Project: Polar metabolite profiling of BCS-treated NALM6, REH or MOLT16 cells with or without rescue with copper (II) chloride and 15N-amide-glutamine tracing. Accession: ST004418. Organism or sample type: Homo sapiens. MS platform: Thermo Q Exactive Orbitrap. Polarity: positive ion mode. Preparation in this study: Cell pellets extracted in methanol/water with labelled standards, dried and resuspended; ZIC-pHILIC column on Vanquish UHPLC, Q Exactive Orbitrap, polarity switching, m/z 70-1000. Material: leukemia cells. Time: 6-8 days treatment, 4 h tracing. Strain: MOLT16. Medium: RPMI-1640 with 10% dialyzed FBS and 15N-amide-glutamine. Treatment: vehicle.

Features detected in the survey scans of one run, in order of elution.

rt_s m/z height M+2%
208 152.071 2.7e5 -
208 126.055 2.7e5 -
208 896.846 1.7e5 -
208 136.040 1.1e5 -
210 880.871 9.8e5 -
210 667.009 7.5e5 -
210 474.009 6.7e5 -
210 532.016 2.2e5 -
210 599.057 2.2e5 -
210 100.039 2.1e5 -
210 100.063 1.6e5 -
210 86.079 1.2e5 -
210 186.090 1.2e5 -
210 245.065 1.1e5 -
210 442.912 1.1e5 -
210 799.632 1.0e5 -
210 472.915 9.9e4 -
211 316.041 7.1e5 -
211 905.891 3.7e5 45
211 876.917 3.2e5 -
211 99.075 1.6e5 -
213 894.848 4.2e5 -
213 232.154 1.7e5 -
213 157.170 1.0e5 -
213 228.232 9.4e4 -
214 235.007 3.6e5 -
214 572.008 2.4e5 -
214 483.908 1.8e5 -
214 114.068 1.7e5 -
214 459.993 1.5e5 -
214 97.652 1.2e5 -
214 156.102 9.2e4 -
215 279.058 6.6e5 -
215 269.046 4.4e5 -
215 182.066 1.7e5 -
215 882.870 1.7e5 -
215 268.049 1.4e5 -
215 82.053 1.3e5 -
217 445.108 5.3e5 -
217 150.055 1.9e5 -
217 721.503 1.6e5 -
217 669.007 1.3e5 -
217 234.011 1.3e5 -
217 730.536 1.3e5 -
217 97.102 1.2e5 -
217 113.024 1.1e5 -
217 297.134 1.1e5 -
217 242.175 9.2e4 -
217 396.198 9.1e4 -
218 199.027 3.0e5 -
218 144.066 2.3e5 -
218 877.913 2.0e5 -
218 484.901 1.7e5 -
218 461.358 1.6e5 -
220 199.984 3.7e5 -
220 523.956 2.6e5 -
220 164.056 2.4e5 -
220 124.040 2.3e5 -
220 359.108 1.9e5 -
220 102.091 1.1e5 -
220 536.167 1.0e5 -
221 186.076 7.4e5 -
221 243.097 6.4e5 -
221 369.002 3.1e5 -
221 262.091 3.0e5 -
221 115.039 1.8e5 -
221 240.063 1.3e5 -
221 72.044 1.1e5 -
223 846.898 9.3e5 35
223 196.080 1.8e5 -
223 685.016 1.8e5 -
223 200.184 1.5e5 -
224 270.060 1.3e5 -
224 823.637 1.1e5 -
224 281.139 1.0e5 -
224 794.564 9.4e4 -
226 164.082 1.0e6 -
226 206.104 1.0e6 -
226 97.076 1.0e6 -
226 232.119 1.0e6 -
226 73.076 1.0e6 -
226 161.082 1.0e6 -
226 176.093 9.4e5 -
226 218.104 9.0e5 -
226 125.082 9.0e5 -
226 195.088 8.3e5 -
226 178.109 8.2e5 -
226 205.109 8.2e5 -
226 197.104 8.2e5 -
226 177.114 8.1e5 -
226 139.098 7.8e5 -
226 153.077 7.8e5 -
226 134.071 7.7e5 -
226 164.093 7.5e5 -
226 188.093 7.3e5 -
226 128.082 7.0e5 -
226 139.087 7.0e5 -
226 124.051 7.0e5 -
226 182.093 6.9e5 -
226 148.087 6.9e5 -
226 178.098 6.9e5 -
226 130.098 6.2e5 -
226 204.087 6.2e5 -
226 131.082 6.0e5 -
226 245.114 6.0e5 -
226 102.066 5.9e5 -
226 141.077 5.9e5 -
226 234.134 5.9e5 -
226 115.087 5.7e5 -
226 204.124 5.5e5 -
226 142.098 5.3e5 -
226 151.087 5.2e5 -
226 135.067 5.2e5 -
226 129.102 5.2e5 -
226 117.066 5.0e5 -
226 145.097 5.0e5 -
226 203.104 4.9e5 -
226 192.125 4.5e5 -
226 187.098 4.4e5 -
226 185.103 4.4e5 -
226 234.097 4.4e5 -
226 111.055 4.2e5 -
226 222.098 3.9e5 -
226 196.120 3.8e5 -
226 217.108 3.8e5 -
226 153.066 3.5e5 -
226 129.066 3.2e5 -
226 227.103 2.8e5 -
226 127.050 2.7e5 -
226 255.097 2.6e5 -
226 116.082 2.5e5 -
226 109.076 2.3e5 -
226 123.092 2.2e5 -
226 167.129 2.1e5 -
226 165.066 1.9e5 -
226 119.060 1.8e5 -
226 225.087 1.6e5 -
227 344.116 9.5e5 -
227 446.003 5.2e5 -
227 123.079 3.9e5 -
227 85.040 1.9e5 -
227 228.232 1.1e5 -
227 211.169 1.1e5 -
229 335.105 9.0e5 -
229 411.943 4.0e5 -
229 446.019 3.1e5 -
229 216.106 1.8e5 -
230 324.016 5.1e5 -
230 487.005 3.0e5 -
230 705.578 1.0e5 -
231 230.066 1.0e6 -
231 252.107 3.3e5 -
231 399.102 1.7e5 -
233 112.051 9.6e4 -
234 342.026 7.9e5 -
234 259.080 5.6e5 -
234 359.053 4.6e5 -
234 214.091 3.2e5 -
234 124.092 2.4e5 -
234 480.948 1.8e5 -
234 211.072 1.5e5 -
234 306.005 1.5e5 -
234 180.095 9.4e4 -
236 154.050 2.7e5 -
236 270.096 1.6e5 -
236 150.113 1.5e5 -
236 502.244 1.5e5 -
236 231.069 1.3e5 -
236 751.539 1.1e5 -
237 171.077 1.0e6 -
237 241.027 6.7e5 -
237 319.019 4.0e5 -
237 904.588 1.2e5 -
237 90.108 1.0e5 -
239 481.048 4.8e5 -
239 302.105 3.8e5 -
239 255.043 3.7e5 -
239 309.064 3.1e5 -
239 664.455 1.2e5 -
240 337.030 9.9e5 -
240 104.071 4.3e5 -
240 184.072 1.8e5 -
240 72.044 1.3e5 -
240 461.359 1.1e5 -
240 722.506 8.8e4 -
242 181.090 8.1e5 -
242 428.950 2.3e5 -
242 300.200 9.5e4 -
243 341.096 3.7e5 -
243 257.062 2.8e5 -
243 283.078 1.1e5 -
243 442.911 1.0e5 -
244 174.076 5.2e5 -
244 412.935 3.6e5 -
244 270.315 2.9e5 -
244 206.083 1.7e5 -
244 90.547 1.5e5 -
244 461.206 7.9e4 -
246 215.066 2.6e5 -
246 257.065 2.4e5 -
246 285.107 1.2e5 -
246 257.058 1.2e5 -
246 435.938 9.8e4 -
246 170.045 8.5e4 -
247 157.097 4.4e5 -
247 155.045 4.3e5 -
247 303.070 2.7e5 -
247 111.493 2.2e5 -
247 447.941 1.4e5 -
247 844.942 1.3e5 -
247 403.118 1.2e5 -
247 123.100 1.1e5 -
247 116.071 1.0e5 -
247 102.091 9.8e4 -
247 164.056 9.0e4 -
247 771.600 8.0e4 -
249 413.994 6.5e5 -
249 258.073 3.0e5 -
249 90.108 2.1e5 -
249 258.060 1.5e5 -
249 285.053 1.4e5 -
249 214.119 1.4e5 -
249 242.284 1.4e5 -
249 331.113 1.1e5 -
249 493.980 1.0e5 -
249 93.549 8.4e4 -
249 308.096 7.9e4 -
250 130.050 6.2e5 -
250 449.968 5.9e5 -
250 268.092 1.5e5 -
250 309.226 1.1e5 -
250 297.134 1.1e5 -
250 748.573 8.9e4 -
250 198.149 8.7e4 -
252 90.547 2.0e5 -
252 164.092 1.2e5 -
252 265.062 1.1e5 -
252 175.090 9.4e4 -
253 843.940 4.6e5 -
253 139.050 3.9e5 -
253 217.082 3.2e5 -
253 129.102 1.9e5 -
253 153.114 1.9e5 -
253 211.169 1.4e5 -
253 315.118 1.1e5 -
253 226.159 1.0e5 -
253 242.066 1.0e5 -
255 126.103 3.8e5 -
255 173.056 2.1e5 -
255 199.072 1.8e5 -
255 446.028 1.7e5 -
255 205.086 1.2e5 -
255 328.109 1.1e5 -
255 164.144 1.1e5 -
255 445.176 1.1e5 -
255 147.055 9.2e4 -
256 138.066 9.6e5 -
256 138.103 8.7e5 -
256 122.072 8.3e5 -
256 181.109 7.7e5 -
256 125.082 7.3e5 -
256 136.087 5.1e5 -
256 154.098 4.4e5 -
256 84.056 4.3e5 -
256 139.098 3.7e5 -
256 151.098 3.7e5 -
256 110.071 3.6e5 -
256 155.093 2.9e5 -
256 152.082 2.2e5 -
256 117.066 1.9e5 -
256 316.040 1.7e5 -
256 138.091 1.4e5 -
256 154.061 1.2e5 -
256 130.086 9.8e4 -
257 281.098 1.4e5 -
259 144.085 5.1e5 -
259 165.114 2.8e5 -
259 260.076 1.8e5 -
260 101.071 6.5e5 -
260 97.076 4.5e5 -
260 218.139 2.7e5 -
260 112.039 1.9e5 -
260 396.960 1.6e5 -
260 253.081 1.6e5 -
260 142.098 1.4e5 -
260 281.139 1.2e5 -
260 190.071 1.2e5 -
260 240.063 1.0e5 -
260 193.159 8.8e4 -
262 243.049 1.2e5 -
262 537.193 1.2e5 -
262 770.595 1.2e5 -
262 90.218 1.1e5 -
262 369.091 1.0e5 -
262 780.584 9.9e4 -
263 259.092 2.8e5 -
263 208.170 9.7e4 -
263 175.090 8.9e4 -
265 286.091 2.8e5 -
265 241.082 2.4e5 -
265 127.039 2.3e5 -
266 842.946 6.6e5 -
266 90.108 5.1e5 -
266 817.930 4.2e5 -
266 355.004 1.6e5 -
266 201.051 1.4e5 -
266 227.103 1.1e5 -
266 283.078 1.1e5 -
266 229.081 1.0e5 -
266 502.244 9.3e4 -
266 362.156 8.9e4 -
268 179.093 9.5e5 -
268 163.098 5.0e5 -
268 167.093 3.3e5 -
268 184.007 3.0e5 -
268 310.110 1.7e5 -
268 128.034 1.6e5 -
268 199.984 1.2e5 -
268 245.193 9.1e4 -
269 156.066 4.4e5 -
269 414.042 3.6e5 -
269 203.055 2.9e5 -
269 184.097 1.3e5 -
269 350.984 1.0e5 -
269 335.005 9.4e4 -
269 419.111 9.3e4 -
271 491.983 7.0e5 -
271 90.547 2.0e5 -
271 158.191 1.9e5 -
271 173.064 9.5e4 -
271 227.085 8.9e4 -
272 245.095 4.0e5 -
272 347.107 1.8e5 -
273 392.090 1.3e5 -
273 123.092 1.1e5 -
276 278.086 3.7e5 -
276 90.218 1.8e5 -
276 158.045 1.3e5 -
276 188.056 1.1e5 -
276 237.163 1.1e5 -
276 84.509 1.1e5 -
278 140.082 4.2e5 -
278 153.114 3.5e5 -
278 309.064 2.8e5 -
278 576.004 2.7e5 -
278 136.039 2.4e5 -
278 352.015 1.4e5 -
278 128.118 1.4e5 -
278 435.938 1.3e5 -
279 111.092 3.7e5 -
279 126.103 3.4e5 -
279 241.154 2.0e5 -
279 247.087 1.3e5 -
279 169.061 1.3e5 -
279 113.023 1.0e5 -
279 506.256 9.8e4 -
281 255.043 8.0e5 -
281 123.080 6.5e5 -
281 126.066 3.1e5 -
281 183.088 1.9e5 -
282 167.093 9.1e5 -
282 137.082 8.2e5 -
282 125.082 7.7e5 -
282 122.071 5.5e5 -
282 178.109 5.4e5 -
282 151.098 4.4e5 -
282 138.103 4.1e5 -
282 161.082 3.8e5 -
282 165.114 3.3e5 -
282 149.082 3.0e5 -
282 152.082 2.8e5 -
282 138.066 2.4e5 -
282 153.077 2.3e5 -
284 419.964 8.9e5 -
284 101.071 7.0e5 -
284 154.098 6.6e5 -
284 222.097 6.2e5 -
284 136.087 6.2e5 -
284 98.071 6.0e5 -
284 97.076 5.9e5 -
284 127.087 4.2e5 -
284 155.093 4.0e5 -
284 169.109 3.7e5 -
284 168.113 3.5e5 -
284 170.093 3.3e5 -
284 193.109 3.3e5 -
284 110.071 3.0e5 -
284 398.976 3.0e5 -
284 130.098 2.8e5 -
284 175.098 2.8e5 -
284 123.067 2.5e5 -
284 102.066 2.4e5 -
284 128.082 2.3e5 -
284 139.087 1.8e5 -
284 142.061 1.8e5 -
284 818.927 1.7e5 -
284 182.093 1.7e5 -
284 135.055 1.6e5 -
284 177.114 1.6e5 -
284 368.008 1.5e5 -
